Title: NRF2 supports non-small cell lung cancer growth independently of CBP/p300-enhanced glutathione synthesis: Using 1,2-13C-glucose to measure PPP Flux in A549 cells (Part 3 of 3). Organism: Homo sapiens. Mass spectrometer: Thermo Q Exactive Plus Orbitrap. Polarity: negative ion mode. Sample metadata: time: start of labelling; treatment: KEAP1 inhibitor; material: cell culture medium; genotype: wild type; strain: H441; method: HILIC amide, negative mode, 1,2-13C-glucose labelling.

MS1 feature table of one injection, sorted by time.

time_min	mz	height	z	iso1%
3.74	125.899	2.0e5	-	-
3.74	101.980	8.3e4	-	-
3.75	117.018	1.2e6	-	-
3.75	321.064	7.9e4	-	-
3.75	141.010	2.4e5	-	-
3.75	187.060	1.3e5	-	-
3.76	142.019	1.4e6	-	-
3.76	129.055	4.8e5	-	-
3.76	188.056	3.5e5	-	-
3.76	141.071	2.2e5	-	-
3.76	159.065	1.9e5	-	-
3.76	249.102	1.6e5	-	-
3.76	217.107	8.2e4	-	-
3.76	173.045	7.6e5	-	-
3.76	109.039	9.3e4	-	-
3.76	121.040	7.8e4	-	-
3.76	181.034	7.7e4	-	-
3.77	118.926	4.2e5	-	-
3.77	140.962	2.3e5	-	-
3.77	125.899	1.9e5	-	-
3.77	137.026	7.1e4	-	-
3.77	117.927	1.5e6	-	-
3.77	82.040	7.8e4	-	-
3.78	117.018	1.3e6	-	-
3.78	141.010	2.3e5	-	-
3.78	249.097	1.5e5	-	-
3.79	125.899	2.1e5	-	-
3.79	130.930	7.1e4	-	-
3.79	117.018	1.3e6	-	-
3.79	103.955	8.8e4	-	-
3.79	102.018	7.2e4	-	-
3.80	418.057	1.1e5	-	-
3.80	183.102	7.6e4	-	-
3.80	152.985	7.3e4	-	-
3.80	146.907	1.9e5	-	-
3.81	156.943	1.6e5	-	-
3.81	211.133	8.1e4	-	-
3.81	217.011	1.9e5	-	-
3.81	76.969	1.0e5	-	-
3.81	373.083	7.9e4	-	-
